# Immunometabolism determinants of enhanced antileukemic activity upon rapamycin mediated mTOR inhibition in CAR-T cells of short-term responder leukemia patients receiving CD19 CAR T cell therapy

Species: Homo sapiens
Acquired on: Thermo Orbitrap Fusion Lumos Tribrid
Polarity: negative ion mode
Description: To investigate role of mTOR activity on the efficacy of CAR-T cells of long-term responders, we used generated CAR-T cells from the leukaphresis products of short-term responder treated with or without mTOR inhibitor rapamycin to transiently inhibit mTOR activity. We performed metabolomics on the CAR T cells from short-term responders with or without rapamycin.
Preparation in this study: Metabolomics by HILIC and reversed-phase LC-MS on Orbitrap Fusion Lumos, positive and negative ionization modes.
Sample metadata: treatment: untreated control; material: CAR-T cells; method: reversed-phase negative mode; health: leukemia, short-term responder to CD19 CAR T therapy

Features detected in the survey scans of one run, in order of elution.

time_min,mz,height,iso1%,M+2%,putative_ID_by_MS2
12.51,220.9843,7.8e5,-,-,
12.53,116.9285,4.8e6,-,-,
12.55,296.9979,2.3e6,8,-,
12.60,116.9285,4.8e6,-,-,
12.65,324.9923,8.6e5,-,-,
12.67,278.9877,1.3e6,-,-,
12.67,305.0230,1.0e6,-,-,
12.70,207.1026,9.1e5,-,-,
12.73,265.1477,3.2e6,14,5,C12H26O4S [M-H]-
12.73,329.0043,1.0e6,-,-,
12.73,229.0093,8.0e5,-,-,
12.74,276.9914,1.2e6,-,-,
12.74,214.9937,9.1e5,-,-,
12.78,193.0870,1.6e6,12,-,
12.79,240.9906,2.4e6,-,-,
12.79,291.0073,2.1e6,-,-,
12.80,243.1601,2.5e6,14,-,C13H23O4-
12.81,285.2069,3.1e6,19,-,
12.81,283.0009,1.2e6,-,-,
12.81,319.0019,1.0e6,-,-,
12.82,116.9285,5.5e6,-,-,
12.82,303.0073,8.8e5,-,-,
12.84,256.9854,3.3e6,7,-,
12.84,287.0125,8.8e5,-,-,
12.87,258.9811,9.8e5,-,-,
12.89,116.9285,5.6e6,-,-,
12.89,305.0034,1.4e6,-,-,
12.90,356.9988,1.6e6,9,-,
12.90,311.1688,1.1e6,-,-,C17H27O3S-
12.90,253.1445,9.9e5,-,-,
12.91,361.0102,1.1e6,-,-,
12.93,272.9969,7.9e5,-,-,
12.94,116.9285,5.9e6,-,-,
12.95,320.9980,1.3e6,-,-,
12.95,300.9918,1.2e6,-,-,
12.96,116.9285,6.2e6,-,-,
12.99,331.2490,5.3e6,19,-,
13.00,323.0135,1.9e6,-,-,
13.00,284.9969,9.4e5,-,-,
13.00,335.0136,8.0e5,-,-,
13.01,314.9886,1.9e6,-,-,
13.04,447.1344,1.5e6,22,-,
13.04,337.0292,1.1e6,-,-,
13.05,274.9759,2.0e6,-,-,
13.05,346.9947,9.3e5,-,-,
13.05,204.9893,7.7e5,-,-,
13.07,116.9285,6.2e6,-,-,
13.09,379.0008,1.3e6,-,-,
13.09,353.0041,9.9e5,-,-,
13.11,308.9980,1.7e6,-,-,
13.12,309.1709,1.9e6,20,-,C17H25O5-
13.12,338.9884,1.0e6,-,-,
13.14,236.1054,2.7e6,14,-,
13.14,279.1598,1.1e6,16,-,
13.14,361.1633,1.0e6,-,-,
13.14,257.1758,9.3e5,-,-,
13.15,293.1760,9.2e6,18,2,
13.15,221.1547,1.7e6,16,-,
13.16,355.0197,1.7e6,-,-,
13.16,325.0097,1.1e6,-,-,
13.16,374.9893,1.1e6,-,-,
13.17,116.9285,6.9e6,-,-,
13.18,207.1390,3.1e6,13,-,
13.19,191.1078,1.9e6,12,-,
13.21,357.0161,7.8e5,-,-,
13.22,420.2506,1.5e6,23,-,
13.23,374.2446,3.5e6,21,-,
13.23,298.9943,8.9e5,-,-,
13.23,332.9982,8.4e5,-,-,
13.24,116.9285,7.1e6,-,-,
13.24,365.0042,7.6e5,-,-,
13.25,411.0079,7.6e5,-,-,
13.25,341.0040,1.7e6,-,-,
13.26,309.1710,1.5e6,19,-,
13.27,395.2437,1.2e6,27,-,
13.28,116.9285,7.8e6,-,-,
13.28,337.0098,1.1e6,-,-,
13.28,317.0039,8.4e5,-,-,
13.31,285.2070,1.0e6,19,-,C16H29O4-
13.31,370.9946,9.3e5,-,-,
13.34,343.0004,1.1e6,-,-,
13.35,331.0015,7.6e5,-,-,
13.36,116.9285,7.7e6,-,-,
13.36,322.9942,1.1e6,-,-,
13.36,363.0074,8.5e5,-,-,
13.37,385.0103,8.7e5,-,-,
13.38,239.1289,2.1e6,15,-,C13H19O4-
13.38,195.1390,1.1e6,-,-,
13.39,116.9285,7.8e6,-,-,
13.39,397.0107,8.9e5,-,-,
13.41,375.0068,9.3e5,-,-,
13.41,403.0014,7.7e5,-,-,
13.43,355.0003,1.2e6,-,-,
13.44,116.9286,7.9e6,-,-,
13.44,417.0171,9.3e5,-,-,
13.45,387.0260,1.0e6,-,-,
13.46,431.1839,6.4e6,20,-,
13.46,313.2386,1.4e6,20,-,
13.48,285.2070,1.7e6,19,-,
13.49,293.1762,3.2e6,18,-,C17H25O4-
13.51,194.0823,3.5e6,11,-,
13.52,415.0018,9.0e5,-,-,
13.53,435.0077,9.7e5,-,-,
13.56,116.9285,8.6e6,-,-,
13.56,392.9982,7.6e5,-,-,
13.61,467.0139,9.4e5,-,-,
13.62,419.0139,7.9e5,-,-,
13.64,372.9911,8.0e5,-,-,
13.65,655.1483,1.4e6,23,-,
13.66,447.0081,7.7e5,-,-,
13.74,116.9285,8.6e6,-,-,
13.83,457.0110,7.6e5,-,-,
14.02,524.2782,2.6e6,32,-,LPE 22:6; C27H44NO7P [M-H]-
14.08,500.2783,6.3e6,27,4,
14.09,116.9285,1.0e7,-,-,
14.10,239.0674,9.6e5,-,-,
14.12,804.5758,1.5e6,-,-,
14.14,116.9285,1.0e7,-,-,
14.20,526.2938,2.3e6,35,-,LPE 22:5; C27H46NO7P [M-H]-
14.22,233.1547,1.7e6,14,-,
14.23,286.9439,8.2e5,-,-,
14.26,221.1547,2.0e6,14,-,
14.26,327.2542,1.0e6,25,-,
14.29,116.9285,1.1e7,-,-,
14.33,747.5658,1.1e6,-,-,
14.33,805.5794,7.8e5,-,-,
14.37,528.2731,8.3e5,-,-,
14.47,831.5949,9.0e5,-,-,
14.62,478.2941,1.1e6,28,-,
14.64,528.3096,1.5e6,31,-,LPE 22:4; C27H48NO7P [M-H]-
14.65,250.1448,2.6e6,15,-,
14.68,830.5915,1.7e6,-,-,PC 36:2; C44H84NO8P [M+HCOO]-
14.79,372.1429,9.3e5,-,-,
14.83,249.1496,1.2e6,16,-,C15H21O3-
14.84,116.9285,1.1e7,-,-,
14.95,369.3009,1.5e6,22,-,
15.08,339.2905,9.6e5,22,-,
15.17,116.9285,1.0e7,-,-,
15.30,116.9285,1.1e7,-,-,
15.33,681.2965,9.1e5,40,-,
15.36,293.1793,3.1e6,-,-,C14H29O4S-
15.45,116.9285,1.2e7,-,-,
15.50,182.9886,1.3e7,-,-,C3HF6O2-
15.50,228.9940,3.4e6,-,-,C4H3F6O4-
15.50,321.2106,1.1e6,-,-,C16H33O4S-
15.59,411.3483,1.4e6,27,-,C25H47O4-
15.64,116.9285,1.2e7,-,-,
15.67,116.9285,1.4e7,-,-,
15.67,117.9286,1.6e6,-,-,
15.67,173.0455,1.4e6,-,-,C7H9O5-
15.67,101.9338,1.0e6,-,-,
15.67,465.4313,9.5e5,33,-,
15.68,144.9235,9.3e6,-,-,
15.68,134.8946,1.5e6,-,-,
15.69,100.9336,7.9e6,-,-,
15.74,298.9431,1.1e7,-,-,
15.75,381.3374,1.1e6,22,-,
15.76,223.0284,7.6e5,-,-,
15.77,116.9285,1.0e7,-,-,
15.83,116.9285,1.0e7,-,-,
15.97,273.0165,8.2e5,-,-,
15.98,115.9207,7.4e6,-,-,
15.98,132.9234,4.7e6,-,-,
15.99,116.9285,1.1e7,-,-,
16.01,144.9234,1.0e7,-,-,
16.01,100.9336,8.3e6,-,-,
16.01,145.9236,1.2e6,-,-,
16.02,326.9888,9.9e5,-,-,
16.06,373.0103,1.8e6,-,-,
16.06,419.0327,9.8e5,-,-,
16.09,116.9285,1.0e7,-,-,
16.09,383.0140,1.2e6,-,-,
16.09,415.0210,9.9e5,-,-,
16.09,259.0008,9.7e5,-,-,
16.09,291.0073,8.9e5,-,-,
16.09,241.0105,8.6e5,-,-,
16.14,405.0169,2.1e6,12,-,
16.15,451.0391,7.8e5,-,-,
16.30,453.3950,1.0e6,29,-,
16.31,370.9948,8.1e5,-,-,
16.32,116.9285,7.6e6,-,-,
16.32,358.9948,2.0e6,-,-,
16.34,351.0077,1.1e6,-,-,
16.35,391.0011,2.3e6,12,-,
16.46,116.9285,7.1e6,-,-,
16.51,423.3846,1.2e6,35,-,
16.53,307.0000,1.1e6,-,-,
16.54,382.9954,7.8e5,-,-,
16.56,469.0295,1.3e6,-,-,
16.56,416.9996,1.1e6,-,-,
16.56,399.0083,1.1e6,-,-,
16.56,403.0015,9.4e5,-,-,
16.56,471.0086,9.1e5,-,-,
16.56,461.0059,7.8e5,-,-,
16.57,356.9984,2.1e6,-,-,
16.57,451.0023,1.6e6,-,-,
16.57,339.0072,1.2e6,-,-,
16.57,403.0207,1.0e6,-,-,
16.57,350.9888,8.3e5,-,-,
16.57,380.9983,7.8e5,-,-,
